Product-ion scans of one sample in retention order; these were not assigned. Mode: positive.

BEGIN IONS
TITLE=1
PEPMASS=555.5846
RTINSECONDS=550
215.1163 13
259.0050 13
323.0530 19
344.1317 12
345.1197 15
423.1703 30
425.0271 19
457.1282 54
483.0900 18
493.1490 12
495.1686 19
497.1313 52
510.0613 12
511.2246 100
513.3304 17
519.4231 12
520.1554 21
521.2687 16
524.1598 13
536.3241 21
537.2286 45
538.3184 17
END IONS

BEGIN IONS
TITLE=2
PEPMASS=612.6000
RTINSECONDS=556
222.1178 6
268.1339 5
286.0629 8
287.0521 5
321.1903 100
322.1754 15
349.2335 5
367.1865 4
385.1388 34
386.1350 12
404.2387 5
406.2124 5
432.1988 18
433.2699 6
450.2444 31
451.1910 4
498.2465 50
499.2119 20
508.2019 26
509.1617 7
526.1373 8
594.2567 5
END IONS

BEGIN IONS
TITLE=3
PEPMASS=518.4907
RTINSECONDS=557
184.0101 100
500.2854 82
501.3004 21
502.2293 2
END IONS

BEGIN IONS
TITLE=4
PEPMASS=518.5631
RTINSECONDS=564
184.0299 26
500.3064 100
501.3015 24
502.2337 3
END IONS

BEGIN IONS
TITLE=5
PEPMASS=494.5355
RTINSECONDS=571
184.0346 76
195.1006 3
245.1252 4
247.0269 7
293.1220 3
348.0118 4
396.0535 3
415.2028 4
416.0845 5
435.2812 3
447.1937 4
447.9680 3
449.1888 3
451.1909 4
457.2129 6
472.5778 3
474.3315 5
475.2037 17
476.2953 100
477.2655 30
478.1147 5
483.7955 3
END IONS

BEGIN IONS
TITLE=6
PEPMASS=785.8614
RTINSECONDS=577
220.0381 4
305.0755 2
327.1323 2
355.1141 12
356.1328 3
363.1742 4
395.2379 20
396.2207 5
423.1800 100
424.1426 17
536.3244 6
554.2579 16
555.2994 5
717.3216 18
718.2375 3
END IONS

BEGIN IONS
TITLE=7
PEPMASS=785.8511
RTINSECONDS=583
220.0141 7
327.0143 4
355.1156 5
356.1609 2
363.2007 3
395.1761 22
396.2360 3
423.1707 100
424.1512 18
425.0607 2
536.2806 10
537.2422 2
554.2681 17
555.2594 5
717.3159 29
718.3585 7
767.3699 2
768.2781 2
END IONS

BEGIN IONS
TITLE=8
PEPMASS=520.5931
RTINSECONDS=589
184.0526 100
185.0430 6
502.2814 85
503.2757 17
504.2912 5
END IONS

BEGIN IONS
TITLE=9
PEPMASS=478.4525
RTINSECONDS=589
337.2545 100
338.2515 28
339.2053 2
460.2453 17
461.2792 5
END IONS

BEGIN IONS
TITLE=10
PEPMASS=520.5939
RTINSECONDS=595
184.0160 25
502.3152 100
503.2877 27
504.3025 7
END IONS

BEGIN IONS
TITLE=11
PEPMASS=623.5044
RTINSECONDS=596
295.1075 15
349.1214 51
368.9955 19
419.2837 21
423.1536 100
424.2195 23
469.0846 33
477.2227 45
478.1559 25
486.2095 15
495.1926 54
496.2578 17
531.8391 17
551.2264 47
552.2024 20
569.1896 47
577.2283 44
604.1581 34
605.1827 27
605.3799 16
606.2524 36
607.3202 23
END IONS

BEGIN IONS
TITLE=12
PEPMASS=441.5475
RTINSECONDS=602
127.0897 15
259.1763 6
267.1763 7
269.1826 12
281.1490 9
283.1382 30
284.1677 11
285.1356 12
297.1893 12
299.1639 7
301.1450 7
313.0820 7
327.1636 8
377.2125 6
395.2408 31
396.2130 6
405.2318 26
406.3134 11
421.2440 11
422.2439 15
423.2407 100
424.2463 24
END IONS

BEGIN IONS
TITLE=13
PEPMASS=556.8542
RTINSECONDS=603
185.1093 4
267.1873 4
279.1841 5
345.3461 4
387.3283 7
401.3491 6
409.2704 5
415.3836 6
423.3595 10
427.4414 5
429.4141 5
437.2805 7
445.3249 7
459.2779 7
473.3636 12
487.3556 6
503.4377 8
521.4017 49
522.4261 13
539.3834 50
540.3657 18
555.2463 100
END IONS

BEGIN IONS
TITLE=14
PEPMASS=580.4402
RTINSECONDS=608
303.1898 50
304.1503 6
331.1855 10
346.1358 56
347.1497 11
349.1440 10
352.1436 10
371.1116 5
375.0898 14
380.2017 5
388.2246 8
432.2302 92
433.1769 15
434.2198 7
451.2399 84
452.2629 22
494.1815 100
495.1997 30
536.2577 5
552.2474 17
553.1638 6
562.1992 5
END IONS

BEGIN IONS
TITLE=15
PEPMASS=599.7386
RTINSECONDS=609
171.0401 19
201.0842 2
226.0788 6
244.0726 6
245.1663 2
332.1188 3
334.0732 2
350.9444 2
371.4601 3
405.1581 5
412.3316 12
413.4144 5
473.5034 6
555.2740 11
565.3513 11
566.4160 5
580.2032 4
580.4017 5
581.3940 4
582.4560 93
583.4340 100
584.4292 36
END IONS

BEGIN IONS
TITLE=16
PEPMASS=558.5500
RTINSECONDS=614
183.0743 3
200.0815 3
309.1803 7
347.7641 3
348.1265 25
349.0912 14
350.2004 3
376.1256 30
377.1789 6
431.1752 34
432.2095 16
433.1897 4
459.2144 100
459.6537 11
459.8326 3
460.1773 34
461.6795 3
513.2539 3
530.2760 63
531.2600 24
540.2113 5
541.2368 3
END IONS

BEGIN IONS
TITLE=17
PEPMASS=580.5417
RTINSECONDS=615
303.1940 65
304.1912 16
331.1868 5
346.1550 55
347.1383 13
352.2050 13
353.1735 5
370.1823 7
380.1046 5
432.2137 100
433.1934 14
451.2529 81
452.2146 22
494.1650 93
495.2057 20
496.1971 5
497.3018 6
510.1707 7
536.2891 12
537.1932 8
552.2977 16
562.2531 6
END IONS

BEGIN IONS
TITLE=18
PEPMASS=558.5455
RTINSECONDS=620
183.1005 4
200.1508 8
263.0170 8
309.1905 10
347.6813 5
348.1331 40
349.1093 14
376.1836 22
376.9040 2
431.2156 42
432.2055 16
433.2160 7
459.2007 100
460.2246 30
460.8137 5
461.1947 6
513.2190 7
530.3134 59
531.2975 20
532.2056 2
540.1532 5
542.2211 2
END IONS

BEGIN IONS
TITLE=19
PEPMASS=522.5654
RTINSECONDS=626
184.0481 100
185.0417 4
504.3043 68
505.2782 20
END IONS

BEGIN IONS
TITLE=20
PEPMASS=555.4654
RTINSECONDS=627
265.0217 18
361.2094 20
362.2422 22
375.2346 24
379.1096 22
384.2695 18
403.1158 19
415.6590 24
456.1334 24
458.0218 29
467.1842 28
468.2286 20
493.2312 19
493.9594 26
511.1966 96
512.1146 40
536.3327 29
536.9645 26
537.1890 100
538.3899 34
538.7554 24
539.2157 22
END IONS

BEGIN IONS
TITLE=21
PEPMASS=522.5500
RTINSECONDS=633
184.0578 52
185.0120 3
502.3547 4
503.2507 2
504.3256 100
505.3274 32
506.3643 7
END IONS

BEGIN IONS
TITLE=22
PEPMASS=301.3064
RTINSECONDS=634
149.1140 2
171.0757 14
177.1160 3
202.2405 6
204.1157 9
211.0531 8
237.2400 5
240.0053 9
242.2403 5
242.9590 5
245.0129 100
260.8967 11
263.2406 5
265.2314 13
269.9905 6
282.3017 2
283.2752 13
284.1902 22
290.0844 9
292.2722 3
END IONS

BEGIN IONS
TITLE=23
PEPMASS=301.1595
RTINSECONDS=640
109.0939 2
135.1458 2
212.0721 2
238.2028 5
240.2033 7
244.9611 7
245.1433 3
252.0642 2
252.2661 5
253.2613 2
254.2911 10
255.2350 4
264.2261 12
265.2379 3
270.2569 50
271.2787 6
281.1096 8
282.2238 100
283.2639 19
298.9621 4
END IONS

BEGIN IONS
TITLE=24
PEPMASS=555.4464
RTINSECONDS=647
287.0535 27
319.3657 26
371.0843 33
410.4806 28
441.1771 34
443.0226 31
445.2740 42
449.1791 57
467.1562 36
475.1401 36
494.3057 26
510.1003 32
511.2040 100
512.2455 33
521.3258 91
537.0602 48
537.4382 31
538.2592 49
539.3413 40
544.2031 54
545.3655 27
547.3348 36
END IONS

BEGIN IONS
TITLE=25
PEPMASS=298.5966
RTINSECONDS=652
261.2366 3
268.1144 7
270.2715 13
279.2325 100
280.1845 37
280.3335 20
END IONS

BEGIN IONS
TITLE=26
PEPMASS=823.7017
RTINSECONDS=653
351.0137 19
423.2358 44
501.1021 20
547.0762 18
553.1448 22
569.2207 45
623.3521 99
624.2054 44
670.7427 17
677.4026 17
695.2823 34
751.3671 17
753.4324 17
769.3464 62
778.3345 17
803.4045 30
804.4597 40
805.8348 26
806.2126 27
807.3037 24
813.3990 18
821.4081 100
END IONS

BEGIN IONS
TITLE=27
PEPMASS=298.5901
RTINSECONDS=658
111.0227 16
121.1154 3
152.0215 11
169.2094 4
173.1468 6
183.0023 16
183.2319 8
207.1780 13
224.1158 6
244.2086 5
261.9907 18
268.2093 11
271.2091 6
278.2171 7
278.7802 3
279.2451 100
280.2481 27
281.1053 14
282.1473 4
END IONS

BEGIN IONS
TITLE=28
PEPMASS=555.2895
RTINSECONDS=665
177.0742 43
277.1317 21
283.2057 19
305.2134 44
315.0199 19
353.1407 30
371.1985 75
375.2233 49
376.1804 35
377.9908 22
394.0339 30
423.1913 23
424.2986 27
455.3570 34
497.3164 22
506.9911 18
509.3709 35
511.2455 100
512.4191 22
536.1975 33
538.2177 21
555.2960 67
END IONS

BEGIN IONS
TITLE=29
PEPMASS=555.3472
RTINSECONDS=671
164.0602 45
257.0168 48
277.1247 100
305.1113 77
371.1894 55
381.3029 15
393.2595 15
425.3031 21
493.1936 18
494.3307 32
509.3756 14
511.1664 71
512.1410 21
517.1351 16
518.2170 28
525.9318 24
531.8346 20
535.3966 28
536.3462 41
537.1813 34
538.3768 31
540.2106 18
END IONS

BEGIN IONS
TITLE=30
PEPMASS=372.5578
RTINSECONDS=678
116.1533 17
120.1091 76
163.0335 14
165.1090 19
221.1467 12
259.0850 15
268.2068 66
275.1525 13
283.2467 14
300.3010 13
303.1779 13
326.2317 21
328.3379 100
329.2538 23
332.0217 22
343.1781 24
352.7131 15
353.2000 90
354.2197 27
356.2031 25
360.7759 24
362.1811 16
END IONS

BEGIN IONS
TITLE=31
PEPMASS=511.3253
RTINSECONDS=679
164.0616 30
176.9798 19
221.1376 23
255.0697 18
327.1661 100
335.0256 18
383.2621 41
384.2898 26
385.3529 25
406.1317 19
413.1647 19
429.2043 22
465.2192 20
466.2978 27
467.2161 62
488.8510 31
491.1862 28
492.2934 38
493.2037 63
494.1585 52
494.3970 23
495.2675 56
END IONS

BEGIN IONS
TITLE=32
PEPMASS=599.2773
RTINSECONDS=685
177.0077 9
242.9788 8
257.1715 9
263.0687 5
271.0751 7
327.1738 6
344.2204 8
396.9954 9
405.0960 5
415.2393 17
465.4417 8
553.4136 6
555.2213 23
560.3343 8
565.2477 6
580.0836 6
580.3571 5
581.4916 24
582.4699 6
583.3287 9
589.5964 7
599.2693 100
END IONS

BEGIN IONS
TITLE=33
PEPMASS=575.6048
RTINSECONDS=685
266.0583 56
273.0847 35
311.1468 57
316.0856 36
335.0616 35
373.2717 35
383.2802 43
395.1469 33
419.1784 36
481.3034 50
516.2002 37
517.4214 94
519.8983 32
527.0870 41
535.3655 33
541.2705 56
555.7733 35
557.3761 42
557.9943 40
558.4179 100
559.1755 57
565.8348 56
END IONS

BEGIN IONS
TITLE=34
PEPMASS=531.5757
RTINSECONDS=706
235.0609 9
273.2654 17
276.1000 13
300.0846 10
349.1099 100
350.0990 18
355.3340 15
356.1787 21
374.7099 18
383.9943 10
445.2282 11
457.2261 12
487.3503 21
493.5539 11
497.1544 39
498.1754 17
511.3235 88
512.1978 42
512.4119 52
513.2227 36
514.3160 18
515.1207 15
END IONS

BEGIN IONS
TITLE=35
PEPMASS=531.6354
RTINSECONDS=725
171.1460 22
215.0222 37
291.0198 22
295.0210 20
323.1472 12
331.2665 6
349.1801 100
350.0543 88
399.0773 19
416.2090 29
433.1785 15
456.2723 56
466.2350 5
487.4146 63
512.3027 19
514.3660 26
515.0223 24
END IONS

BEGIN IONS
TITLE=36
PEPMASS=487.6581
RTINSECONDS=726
183.1452 25
207.2406 15
224.9280 20
227.0949 38
261.0219 53
287.1156 32
291.2094 53
305.1943 100
306.0841 31
311.2706 15
327.3657 28
328.3344 19
332.3038 42
345.2406 15
399.3343 16
443.3577 46
444.3660 15
451.1155 21
467.4184 84
468.3704 21
469.3154 84
475.5220 41
END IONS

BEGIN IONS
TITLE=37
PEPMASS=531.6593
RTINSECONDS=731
263.7094 30
277.1987 28
299.0875 31
313.1115 28
329.1328 47
371.1857 39
379.1696 32
397.3076 65
400.2080 30
405.1160 31
468.9892 29
479.2709 67
487.4202 36
494.2686 33
497.2646 29
498.2670 54
511.3691 57
512.2816 100
513.3040 76
514.1980 37
515.2632 47
529.4408 45
END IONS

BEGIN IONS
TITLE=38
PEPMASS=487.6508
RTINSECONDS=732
145.1466 36
149.0529 34
199.1774 31
216.1154 35
231.0215 39
279.1469 38
348.1156 30
369.0475 48
388.1623 33
397.7406 37
399.4236 75
400.1156 45
426.9596 57
443.2929 86
444.9593 100
458.3656 88
465.6791 49
468.3070 76
470.4280 49
471.3067 82
478.2511 60
479.3041 32
END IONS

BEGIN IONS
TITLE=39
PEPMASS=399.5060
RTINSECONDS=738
244.0346 14
254.2096 14
260.9906 14
268.2289 15
286.2720 13
296.3308 13
299.9848 20
312.3201 14
313.2138 57
323.2405 12
327.1866 18
328.0644 17
343.2408 12
350.2140 17
350.3830 11
353.3232 24
379.3693 100
380.1891 32
381.2218 81
382.1207 12
382.3951 13
388.6833 19
END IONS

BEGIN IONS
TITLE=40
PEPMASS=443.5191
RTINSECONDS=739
133.0578 15
155.0723 11
197.0233 12
265.1724 52
266.1568 14
283.1431 16
285.1093 12
301.1993 46
315.2016 100
316.2260 29
383.2237 14
389.2900 12
396.1635 12
397.2892 20
398.3359 14
407.2606 31
409.2460 16
423.3252 63
424.3244 53
425.2790 91
426.3037 53
427.3226 16
END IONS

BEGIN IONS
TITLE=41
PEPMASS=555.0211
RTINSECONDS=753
287.0357 8
327.0652 11
338.1702 9
358.2717 8
371.1184 7
389.0844 9
406.2292 7
419.1505 88
419.9945 6
420.2970 13
455.1857 9
494.1645 8
509.2474 9
510.4686 7
511.1378 22
511.8037 8
512.2189 11
532.9238 8
535.2672 9
537.2556 9
538.3583 100
539.4014 16
END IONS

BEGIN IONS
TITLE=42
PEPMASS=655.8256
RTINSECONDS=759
227.2202 3
249.1704 6
250.1123 4
251.0217 3
252.1544 4
253.0887 3
277.1019 3
291.1222 2
295.1914 3
296.2406 2
375.2618 100
376.2620 23
377.2891 23
378.2711 5
390.9107 2
393.2504 48
394.2502 13
426.2029 3
472.4914 3
609.7098 2
638.3717 4
639.3960 4
END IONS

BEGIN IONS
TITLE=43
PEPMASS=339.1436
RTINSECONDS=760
121.0751 28
135.1432 16
170.9195 29
184.9801 35
188.9441 32
190.9752 19
198.9948 19
200.9917 18
210.9107 15
212.9777 39
223.1423 16
224.9841 100
226.9208 55
234.9777 25
238.9810 99
240.9945 39
247.1631 24
252.9813 24
265.2294 50
281.1379 17
295.1405 16
333.0353 19
END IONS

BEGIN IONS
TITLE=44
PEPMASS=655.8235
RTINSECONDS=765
315.1750 25
319.1388 36
325.2349 26
334.1358 27
335.0793 33
338.1680 21
339.2183 26
375.2945 54
423.1971 23
545.1809 20
581.3281 29
599.2657 73
611.3209 21
619.4087 23
621.3580 39
635.9305 25
636.3695 47
636.9335 22
637.4380 85
638.0584 25
638.4789 100
639.4380 78
END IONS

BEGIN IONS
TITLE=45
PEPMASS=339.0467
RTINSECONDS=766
168.9837 12
170.9612 39
183.0002 15
184.9125 37
187.0106 17
188.9491 30
190.9221 14
198.9876 31
202.9267 12
211.0063 22
212.9198 16
225.0124 93
226.9753 43
235.0173 12
239.0068 100
239.9594 14
241.0176 41
249.0207 13
253.0457 33
281.0809 12
319.2524 12
333.1291 30
END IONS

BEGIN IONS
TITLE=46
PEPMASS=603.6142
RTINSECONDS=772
278.9907 17
324.1156 24
334.1219 29
335.0844 29
339.1473 23
375.2092 17
398.2189 23
436.9594 17
437.3673 23
442.4280 25
558.4601 17
559.2937 19
560.3044 28
562.4597 17
564.1782 21
572.2092 18
584.1560 45
584.5184 17
585.3799 25
599.2106 90
600.2160 57
601.2363 100
END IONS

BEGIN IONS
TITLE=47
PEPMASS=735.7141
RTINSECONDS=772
398.1662 9
479.2935 96
480.3156 24
482.2405 10
525.2276 10
545.1471 9
591.1796 9
592.6810 12
618.3025 9
619.3248 11
621.6431 9
686.5533 8
688.2336 17
690.2366 17
691.4347 11
697.4222 11
716.5207 17
717.4559 28
725.3351 9
731.3757 14
732.4794 12
733.4166 100
END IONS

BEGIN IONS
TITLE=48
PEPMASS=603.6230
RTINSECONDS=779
238.9915 7
313.3344 8
323.2115 8
348.3259 8
368.3969 9
391.2891 10
411.3529 10
427.3964 12
462.2830 15
479.5649 8
483.3092 100
484.2371 23
499.4279 12
500.2531 9
516.2999 8
523.3568 17
545.0842 8
558.2092 11
559.3745 7
567.4195 12
569.1686 11
596.4301 10
END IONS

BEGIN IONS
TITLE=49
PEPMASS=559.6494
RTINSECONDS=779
274.2097 8
297.1801 21
342.2067 8
349.1581 20
397.4595 10
411.0449 10
429.3349 13
447.3975 9
450.3031 8
457.3344 10
459.1698 7
460.2097 7
479.2783 19
513.3042 10
514.2716 14
540.3807 24
541.3656 11
542.1429 18
543.3031 10
555.1960 100
556.2272 28
557.2427 26
END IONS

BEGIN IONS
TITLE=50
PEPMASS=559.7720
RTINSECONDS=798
171.0531 35
204.1781 100
279.2399 15
321.0518 17
350.1780 19
351.1161 41
393.1458 25
399.2524 72
427.5222 30
431.0223 65
439.3024 12
440.2715 48
445.3028 34
460.2808 47
473.3349 35
515.1766 15
515.4333 27
516.0231 78
516.3898 49
517.3654 20
540.0537 42
541.3658 76
END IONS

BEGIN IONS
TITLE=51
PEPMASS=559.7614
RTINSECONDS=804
210.1080 44
318.0849 30
337.0535 31
349.2243 31
394.2342 28
413.2686 37
431.1253 35
439.2505 100
447.3385 31
464.8659 39
474.9720 37
509.5532 29
512.2444 33
519.7919 29
545.7213 29
549.1294 43
550.0682 33
550.4384 46
551.3522 63
555.2715 33
556.3055 35
557.3631 45
END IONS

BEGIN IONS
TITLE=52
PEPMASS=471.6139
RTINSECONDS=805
188.0529 39
195.0532 46
299.0823 37
317.2719 91
331.0213 31
332.3027 28
350.3341 24
361.1140 13
371.1155 100
387.1468 37
388.1479 9
399.3324 25
424.2727 36
434.7345 21
437.3945 15
443.3340 19
452.3521 66
453.4537 83
455.5496 6
END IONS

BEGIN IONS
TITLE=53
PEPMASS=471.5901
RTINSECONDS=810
224.0741 11
277.1345 12
301.1221 11
315.1523 25
316.2405 15
319.1757 14
333.0791 11
341.0190 11
355.2093 22
357.1288 19
379.2682 11
386.6962 12
425.2403 18
449.8344 13
451.4259 11
452.4604 34
452.9286 14
453.2873 34
454.3600 25
467.1604 100
468.2590 35
469.1621 64
END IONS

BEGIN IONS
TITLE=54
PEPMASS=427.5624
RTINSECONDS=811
176.8675 6
189.0652 10
215.1270 9
229.0955 6
239.1221 9
243.1844 8
257.1172 8
285.1343 43
295.1274 6
299.0811 6
301.1762 11
311.2005 7
321.2317 6
323.1996 7
380.2864 6
381.3211 6
391.2228 15
399.3173 7
407.3295 9
408.3048 16
409.2850 100
410.3293 31
END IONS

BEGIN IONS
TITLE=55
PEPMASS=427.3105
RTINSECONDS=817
197.1328 9
255.2233 12
267.0616 13
285.1642 20
301.1755 25
303.1951 14
309.2419 18
311.1810 9
313.2438 12
315.0845 8
339.1701 11
363.2677 10
365.0736 9
373.2964 10
379.1820 16
381.3515 13
383.1954 17
391.2800 34
407.2550 45
408.1885 28
409.2406 100
410.3068 26
END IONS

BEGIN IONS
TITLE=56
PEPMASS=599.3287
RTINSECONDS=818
302.0850 11
317.1927 12
369.1797 12
405.1694 13
435.3221 33
467.1657 22
471.3310 35
473.2894 15
485.3175 72
486.3279 16
487.3039 74
488.2100 15
493.1553 27
511.3039 22
538.1711 12
555.2323 66
556.2767 20
579.3003 19
580.3546 22
581.3634 100
582.3338 24
597.2294 11
END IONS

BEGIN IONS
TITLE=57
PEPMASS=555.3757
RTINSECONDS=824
273.1603 11
277.0226 4
315.8973 4
378.2396 100
415.2250 7
427.2973 5
441.2094 8
443.3581 10
482.2894 4
493.1216 4
494.2381 5
506.4334 5
511.2574 15
513.0148 4
513.2448 6
519.4274 8
524.7477 4
536.9286 4
537.3619 17
538.1458 7
538.3848 7
539.3210 8
END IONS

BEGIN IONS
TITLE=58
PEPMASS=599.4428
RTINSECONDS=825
340.1436 11
341.2637 19
420.2182 12
423.2098 14
485.3810 100
486.2779 22
487.3014 86
488.3470 14
493.2353 13
509.7429 11
511.2774 20
525.4379 22
537.2354 18
555.2853 48
556.2363 14
566.1191 12
568.3979 14
581.3240 55
582.2314 17
582.5051 12
583.2666 13
589.8358 21
END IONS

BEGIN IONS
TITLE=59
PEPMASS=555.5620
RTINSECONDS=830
273.0553 13
317.1687 9
361.1893 8
378.2656 35
405.1779 10
423.2055 11
441.3065 94
442.3096 32
443.3195 100
444.3300 13
449.2946 8
452.1902 9
461.4131 9
493.1274 10
511.2076 27
519.3802 24
520.2827 9
536.9050 9
537.2183 24
538.5197 25
539.1513 10
539.5007 12
END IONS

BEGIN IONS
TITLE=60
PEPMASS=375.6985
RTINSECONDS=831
157.0797 14
183.0986 7
193.0520 5
195.1508 8
197.0370 10
209.0411 11
213.1860 6
221.0992 9
223.0779 15
225.0722 14
226.0307 6
243.0854 4
249.1186 100
250.1055 37
251.1347 48
252.0873 8
263.1194 9
277.0945 9
291.1217 7
293.2393 4
305.1693 5
357.2041 8
END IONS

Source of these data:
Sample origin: Fungi
Mass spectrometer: amaZon X
Preparation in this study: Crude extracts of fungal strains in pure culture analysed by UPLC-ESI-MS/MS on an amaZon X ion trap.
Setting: root endosphere isolate
Method: UPLC-ESI-MS/MS, amaZon X
Material: crude extract of pure fungal culture
Project: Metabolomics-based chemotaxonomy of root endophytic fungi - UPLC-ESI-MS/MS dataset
